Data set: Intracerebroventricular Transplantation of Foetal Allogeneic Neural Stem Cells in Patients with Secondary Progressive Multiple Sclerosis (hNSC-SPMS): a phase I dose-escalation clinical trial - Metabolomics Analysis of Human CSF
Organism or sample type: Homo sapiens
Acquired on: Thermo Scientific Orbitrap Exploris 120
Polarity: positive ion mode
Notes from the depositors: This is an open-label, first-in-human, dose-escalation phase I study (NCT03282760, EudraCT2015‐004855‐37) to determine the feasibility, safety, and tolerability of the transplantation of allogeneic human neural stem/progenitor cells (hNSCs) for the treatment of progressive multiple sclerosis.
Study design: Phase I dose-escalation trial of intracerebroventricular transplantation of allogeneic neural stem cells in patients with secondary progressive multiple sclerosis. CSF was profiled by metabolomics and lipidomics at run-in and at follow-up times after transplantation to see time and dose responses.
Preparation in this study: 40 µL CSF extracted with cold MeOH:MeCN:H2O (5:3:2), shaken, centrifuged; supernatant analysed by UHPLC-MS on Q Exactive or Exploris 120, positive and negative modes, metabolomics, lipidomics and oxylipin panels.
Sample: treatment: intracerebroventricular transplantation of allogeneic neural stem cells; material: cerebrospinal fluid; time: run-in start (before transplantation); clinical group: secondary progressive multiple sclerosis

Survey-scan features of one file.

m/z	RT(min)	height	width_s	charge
173.1284	1.76	3.6e5	2	-
195.1104	1.76	1.1e5	1	-
117.9597	1.76	6.1e4	54	-
156.0422	1.76	5.6e4	15	-
247.1152	1.76	1.7e5	1	-
174.1124	1.76	8.0e4	2	-
229.1547	1.76	5.9e4	1	-
247.1289	1.77	2.0e5	1	-
275.1101	1.77	2.7e5	1	-
321.1520	1.77	2.2e5	1	-
277.1048	1.77	2.0e5	1	-
136.1122	1.77	1.4e5	2	-
133.0860	1.77	1.0e5	1	-
146.1176	1.77	1.0e5	1	-
316.1966	1.77	9.6e4	1	-
259.0138	1.77	9.3e4	2	-
171.9930	1.78	5.9e5	47	-
152.1070	1.78	3.6e5	1	-
187.0941	1.78	3.2e5	1	-
880.6024	1.78	2.8e5	1	-
201.0733	1.78	1.7e5	1	-
190.9793	1.78	1.5e5	18	-
121.9663	1.78	1.3e5	3	-
187.1441	1.78	1.2e5	1	-
176.0739	1.78	1.2e5	1	-
166.0839	1.78	1.1e5	2	-
227.9828	1.78	1.1e5	8	-
192.9762	1.78	8.4e4	13	-
112.5197	1.78	7.3e4	4	-
101.0599	1.78	6.4e4	7	-
224.1281	1.78	6.3e4	17	-
169.0859	1.78	5.8e4	9	-
142.0863	1.78	5.2e4	4	-
199.9879	1.78	6.5e5	15	1
291.1415	1.78	3.3e5	1	-
159.0916	1.78	2.7e5	1	-
676.3196	1.78	1.9e5	1	-
266.8835	1.78	1.8e5	8	-
146.0601	1.78	1.5e5	1	-
253.2162	1.78	1.2e5	68	-
170.4693	1.78	1.2e5	9	-
165.1121	1.78	9.6e4	1	-
83.0605	1.78	9.4e4	2	-
124.0394	1.78	9.1e4	56	-
174.1277	1.78	8.0e4	65	-
360.2229	1.78	7.7e4	1	-
123.9645	1.78	7.7e4	3	-
90.0084	1.78	7.4e4	4	-
88.0758	1.78	6.7e4	2	-
267.1955	1.78	5.9e4	55	-
147.0309	1.78	5.6e4	5	-
116.9621	1.78	5.2e4	7	-
328.2330	1.79	5.8e5	1	-
149.9560	1.79	5.5e5	9	-
195.1128	1.79	4.2e5	1	-
271.2268	1.79	3.0e5	68	-
275.8888	1.79	2.3e5	12	-
215.0889	1.79	2.2e5	1	-
299.2581	1.79	1.8e5	68	1
115.9643	1.79	1.6e5	52	-
297.2425	1.79	1.3e5	67	-
115.0755	1.79	9.5e4	2	-
365.1782	1.79	9.2e4	1	-
259.4019	1.79	7.1e4	9	-
229.1367	1.79	6.5e4	1	-
158.0812	1.79	6.1e4	29	-
561.1281	1.79	6.1e4	2	-
157.9885	1.79	5.8e4	5	-
365.1935	1.79	5.7e4	12	-
192.1383	1.79	5.2e4	3	-
103.9556	1.79	5.0e4	4	-
113.9639	1.79	4.5e5	54	-
319.1364	1.79	3.9e5	1	-
303.8838	1.79	3.7e5	9	-
295.1288	1.79	2.3e5	1	-
292.3757	1.79	2.2e5	8	-
197.1285	1.79	1.7e5	1	-
244.1543	1.79	1.4e5	1	-
156.9907	1.79	1.1e5	12	-
169.9773	1.79	8.7e4	7	-
152.0706	1.79	6.8e4	3	-
210.1100	1.79	6.4e4	2	-
227.0888	1.79	6.0e4	1	-
145.0353	1.79	5.4e4	8	-
155.0703	1.79	5.3e4	11	-
187.0964	1.79	5.0e4	5	-
158.0964	1.80	3.8e5	1	-
303.9992	1.80	2.7e5	1	-
158.1176	1.80	1.3e5	2	-
227.1754	1.80	1.1e5	1	-
273.0969	1.80	9.1e4	67	-
291.3781	1.80	6.4e4	3	-
158.9861	1.80	5.4e4	3	-
227.1252	1.80	5.2e4	2	-
169.0346	1.80	5.0e4	1	-
183.0991	1.80	6.9e5	1	-
246.1700	1.80	6.0e5	1	-
157.0836	1.80	4.6e5	2	-
154.9903	1.80	3.0e5	6	-
143.1067	1.80	1.8e5	1	-
225.1096	1.80	1.8e5	2	-
150.1278	1.80	1.7e5	2	-
135.1017	1.80	1.3e5	1	-
172.0403	1.80	1.0e5	2	-
160.0968	1.80	6.2e4	2	-
247.1441	1.80	7.4e5	1	-
371.2276	1.80	6.4e5	1	-
269.1261	1.80	2.9e5	1	-
199.0941	1.80	2.6e5	1	-
177.1121	1.80	7.1e4	2	-
270.9099	1.80	5.1e4	5	-
245.0996	1.81	9.4e5	1	-
432.2804	1.81	8.8e5	1	-
437.2359	1.81	8.3e5	1	-
259.1152	1.81	3.5e5	2	-
175.0965	1.81	9.9e4	1	-
163.0341	1.81	7.1e4	3	-
119.5281	1.81	5.3e4	2	-
476.3066	1.81	6.2e5	1	-
891.5810	1.81	5.5e5	1	1
891.3798	1.81	4.7e5	1	1
836.0448	1.81	4.2e5	1	-
835.8570	1.81	4.1e5	1	-
481.2621	1.81	3.9e5	1	-
890.5140	1.81	3.5e5	1	-
786.7479	1.81	2.7e5	1	-
892.7132	1.81	2.5e5	1	1
786.8661	1.81	2.3e5	1	-
786.6291	1.81	2.3e5	1	-
890.5810	1.81	2.3e5	1	-
836.9194	1.81	2.3e5	1	-
892.7804	1.81	2.1e5	1	1
836.2325	1.81	2.1e5	1	1
890.7812	1.81	1.9e5	1	-
891.8470	1.81	1.9e5	1	-
956.2634	1.81	1.8e5	1	1
837.1081	1.81	1.7e5	1	-
892.5131	1.81	1.6e5	1	3
836.2940	1.81	1.4e5	1	2
957.5472	1.81	1.4e5	1	-
957.3349	1.81	1.3e5	1	-
957.4770	1.81	1.1e5	1	-
153.1275	1.81	1.1e5	2	-
957.6213	1.81	1.1e5	1	-
838.9181	1.81	9.3e4	2	-
894.0464	1.81	8.9e4	2	-
275.1465	1.82	8.0e5	1	-
253.1646	1.82	3.5e5	2	-
837.9820	1.82	1.1e5	2	-
837.8561	1.82	9.0e4	1	1
837.1677	1.82	8.7e4	1	-
90.0083	1.82	7.9e4	2	-
893.9801	1.82	7.1e4	1	-
838.7926	1.82	7.5e4	2	-
839.1091	1.82	5.4e4	1	-
289.1258	1.83	9.2e5	1	-
319.1728	1.83	7.2e5	1	-
201.1097	1.83	1.9e5	2	-
737.6210	1.83	1.3e5	1	-
829.6973	1.83	1.2e5	1	-
164.1434	1.83	5.6e4	2	-
358.2438	1.83	8.6e5	1	-
114.0915	1.83	7.2e5	1	-
243.1203	1.83	6.6e5	1	-
102.0341	1.83	3.8e5	11	-
829.8227	1.83	1.1e5	1	-
737.7317	1.83	1.0e5	1	-
829.5719	1.83	8.0e4	2	-
158.1176	1.84	8.6e5	1	-
303.1415	1.84	3.2e5	1	-
141.0911	1.84	1.3e5	1	-
189.1485	1.84	1.1e5	1	-
298.1861	1.84	1.0e5	2	-
239.1754	1.84	1.0e5	1	-
372.2229	1.84	7.6e5	1	-
213.1096	1.84	3.2e5	1	-
211.1304	1.84	2.9e5	2	-
171.1380	1.84	2.7e5	2	-
110.5218	1.84	2.5e5	3	-
347.1677	1.84	2.0e5	2	-
223.0939	1.84	1.5e5	2	-
459.2566	1.84	1.5e5	2	-
183.1016	1.84	1.3e5	2	-
342.2123	1.84	1.2e5	2	-
181.0859	1.84	6.2e4	1	-
187.0965	1.84	5.9e4	8	-
210.1100	1.84	7.5e5	1	-
170.1176	1.84	5.5e5	1	-
95.0606	1.84	2.5e5	5	-
416.2495	1.84	2.4e5	1	-
115.0756	1.84	2.0e5	1	-
101.0600	1.84	1.6e5	1	-
169.0844	1.84	1.4e5	2	-
156.1020	1.84	1.3e5	2	-
253.1409	1.84	1.2e5	3	-
283.1879	1.84	1.0e5	2	-
143.0339	1.84	6.9e4	13	-
165.0910	1.84	6.8e4	8	-
283.1517	1.84	6.2e4	6	-
663.8589	1.84	6.1e4	1	-
148.9770	1.84	5.9e4	4	-
182.1903	1.85	7.1e5	1	-
252.1570	1.85	4.8e5	1	-
385.2197	1.85	4.8e5	1	-
363.2378	1.85	3.9e5	1	-
259.1151	1.85	3.4e5	1	-
269.1723	1.85	2.7e5	1	-
257.0994	1.85	2.3e5	1	-
212.1645	1.85	1.8e5	1	-
110.5203	1.85	1.7e5	1	-
238.1412	1.85	1.3e5	2	-
255.1200	1.85	1.2e5	2	-
255.1565	1.85	1.2e5	2	-
113.0963	1.85	9.9e4	2	-
90.0084	1.85	9.7e4	4	-
295.1151	1.85	8.1e4	5	-
239.1250	1.85	7.3e4	3	-
281.0994	1.85	7.2e4	2	-
157.0859	1.85	7.1e4	4	-
213.1418	1.85	5.6e5	2	-
259.1514	1.85	4.4e5	1	-
169.0858	1.85	9.8e4	2	-
102.0916	1.85	7.8e4	2	-
282.1675	1.85	7.5e4	4	-
112.5197	1.85	7.2e4	2	-
309.1307	1.85	6.9e4	2	-
297.1308	1.85	6.0e4	2	-
147.0309	1.85	5.8e4	5	-
209.0784	1.85	5.7e4	2	-
158.9861	1.85	5.6e4	9	-
333.1884	1.86	4.6e5	1	-
237.1095	1.86	1.1e5	5	-
211.0942	1.86	1.1e5	2	-
195.0999	1.86	8.2e4	5	-
271.1149	1.86	6.3e4	2	-
372.2592	1.86	4.0e5	1	-
94.0452	1.86	3.4e5	12	-
317.1570	1.86	2.3e5	1	-
345.2271	1.86	1.8e5	1	-
185.0796	1.86	1.2e5	2	-
411.0938	1.86	7.8e4	6	-
103.5078	1.86	6.4e4	8	-
174.1125	1.86	5.7e4	1	-
257.1681	1.87	1.4e5	2	-
254.1360	1.87	8.9e4	2	-
73.0647	1.87	5.8e4	3	-
361.1834	1.87	4.6e5	1	-
229.1911	1.87	4.1e5	1	-
245.1360	1.87	3.1e5	1	-
251.1730	1.87	2.1e5	1	-
321.1309	1.87	2.0e5	1	-
123.0806	1.87	1.6e5	1	-
209.1147	1.87	1.3e5	2	-
110.0602	1.87	1.0e5	2	-
253.1043	1.87	8.5e4	4	-
192.9762	1.87	8.0e4	8	-
211.1441	1.88	8.4e5	2	1
400.2543	1.88	5.4e5	1	-
243.1201	1.88	2.8e5	1	-
99.0139	1.88	2.2e5	6	-
221.0784	1.88	1.9e5	1	-
303.0585	1.88	1.4e5	4	-
209.1285	1.88	1.0e5	2	-
299.1489	1.88	8.4e4	2	-
200.9723	1.88	8.4e4	13	-
178.1590	1.88	6.1e4	4	-
404.2361	1.88	9.0e5	19	-
112.0181	1.88	8.6e5	19	-
149.1173	1.88	5.9e5	1	-
444.2805	1.88	3.6e5	1	-
236.1257	1.88	2.9e5	1	-
301.1257	1.88	1.9e5	2	-
251.1252	1.88	1.7e5	6	-
102.0552	1.88	1.6e5	10	-
190.9794	1.88	1.4e5	6	-
214.1438	1.88	1.1e5	1	-
169.0859	1.88	9.8e4	3	-
269.1360	1.88	9.3e4	1	-
132.1020	1.88	8.5e4	13	-
124.0395	1.88	7.1e4	10	-
272.2301	1.88	7.1e4	8	-
494.8119	1.88	6.3e4	9	-
227.9828	1.88	5.4e4	5	-
109.1014	1.89	8.9e5	1	1
118.0864	1.89	7.2e5	15	-
329.1595	1.89	5.5e5	16	-
212.1257	1.89	5.1e5	2	-
287.1465	1.89	4.3e5	1	-
323.1233	1.89	3.7e5	1	-
119.0857	1.89	3.5e5	12	-
100.0759	1.89	2.7e5	12	-
170.0964	1.89	1.7e5	17	-
144.0656	1.89	1.6e5	14	-
113.0169	1.89	1.6e5	13	-
137.0962	1.89	1.6e5	1	-
217.1911	1.89	1.5e5	1	-
156.9907	1.89	1.5e5	8	-
340.1966	1.89	1.4e5	1	-
128.0707	1.89	1.1e5	12	-
102.5094	1.89	9.8e4	6	-
272.0581	1.89	9.4e4	1	-
112.5194	1.89	7.4e4	2	-
199.0955	1.89	7.1e4	4	-
115.0391	1.89	6.0e4	3	-
185.1536	1.89	5.6e4	2	-
155.9925	1.89	5.6e4	1	-
362.2254	1.89	5.0e4	13	-
111.5193	1.89	3.8e5	13	-
210.0891	1.89	2.5e5	1	-
188.1646	1.89	2.5e5	1	-
210.1466	1.89	1.9e5	1	-
88.5092	1.89	1.4e5	15	-
297.2424	1.89	1.3e5	13	-
195.1126	1.89	1.2e5	1	-
281.1721	1.89	8.6e4	4	-
132.5313	1.89	8.3e4	14	-
126.9721	1.89	7.7e4	9	-
862.7288	1.89	6.8e4	2	-
145.0353	1.89	5.3e4	3	-
215.1253	1.89	5.6e5	1	-
84.0445	1.89	2.6e5	11	-
127.0391	1.89	2.3e5	11	-
317.1935	1.89	2.1e5	1	-
265.1045	1.89	1.3e5	4	-
84.0809	1.89	1.1e5	8	-
152.0473	1.89	9.1e4	10	-
217.1798	1.89	7.8e4	3	-
126.0551	1.89	7.5e4	11	-
207.1374	1.89	6.2e4	16	-
113.0711	1.89	6.2e4	3	-
146.0811	1.89	6.2e4	11	-
166.0863	1.89	5.7e4	4	-
130.0500	1.89	5.5e4	11	-
235.2055	1.89	5.2e4	2	-
175.0899	1.89	5.2e4	11	-
361.2222	1.90	2.6e5	15	-
225.1099	1.90	1.7e5	1	-
153.0910	1.90	1.3e5	2	-
115.9643	1.90	1.2e5	9	-
129.0911	1.90	7.4e4	2	-
155.9934	1.90	6.0e4	5	-
193.1222	1.90	5.9e4	12	-
178.9907	1.90	5.8e4	11	-
351.1415	1.90	5.6e4	6	-
113.0599	1.90	5.4e4	2	-
193.0836	1.90	2.0e5	2	-
131.9744	1.90	1.7e5	12	-
171.1015	1.90	1.2e5	6	-
77.9988	1.90	1.1e5	12	-
311.1465	1.90	8.2e4	6	-
93.5039	1.90	7.5e4	9	-
331.1727	1.90	6.0e4	1	-
188.1280	1.90	5.6e4	1	-
181.0859	1.90	5.0e4	4	-
271.1515	1.91	6.5e5	1	-
206.1151	1.91	6.2e5	1	-
184.1332	1.91	2.7e5	1	-
137.1326	1.91	2.5e5	2	-
243.1568	1.91	1.9e5	2	-
322.1861	1.91	1.8e5	1	-
267.1200	1.91	1.4e5	5	-
445.2774	1.91	1.1e5	2	-
153.1274	1.91	1.0e5	1	-
327.1415	1.91	9.9e4	2	-
116.1071	1.91	7.1e4	2	-
246.2428	1.91	6.8e5	1	-
248.1257	1.91	4.4e5	1	-
175.0341	1.91	3.5e5	3	-
441.2460	1.91	2.7e5	2	1
268.1519	1.91	2.5e5	2	-
226.1438	1.91	1.9e5	1	-
112.5197	1.91	9.1e4	5	-
285.1305	1.91	9.0e4	2	-
313.1620	1.91	8.7e4	2	-
311.0091	1.91	6.9e4	2	-
135.1169	1.91	6.1e4	2	-
307.1152	1.91	5.8e4	4	-
115.0157	1.91	5.7e4	6	-
241.1055	1.91	5.4e4	3	-
195.1227	1.91	5.3e4	4	-
198.1489	1.92	6.0e5	1	-
238.1413	1.92	5.4e5	1	-
628.1952	1.92	4.5e5	3	-
216.1594	1.92	3.7e5	1	-
554.1762	1.92	3.0e5	6	1
269.1357	1.92	2.8e5	1	-
163.0389	1.92	1.9e5	1	-
314.2327	1.92	1.1e5	1	-
201.1121	1.92	6.7e4	6	-
213.1485	1.92	6.6e4	5	-
480.1574	1.92	6.4e4	19	-
138.0550	1.92	4.9e4	2	-
110.5219	1.92	5.9e5	15	-
140.0683	1.92	3.9e5	6	-
171.0139	1.92	3.4e5	1	-
194.0299	1.92	3.3e5	1	-
367.2091	1.92	2.9e5	1	1
123.9645	1.92	1.8e5	11	-
327.2166	1.92	1.2e5	2	-
291.1957	1.92	1.2e5	1	-
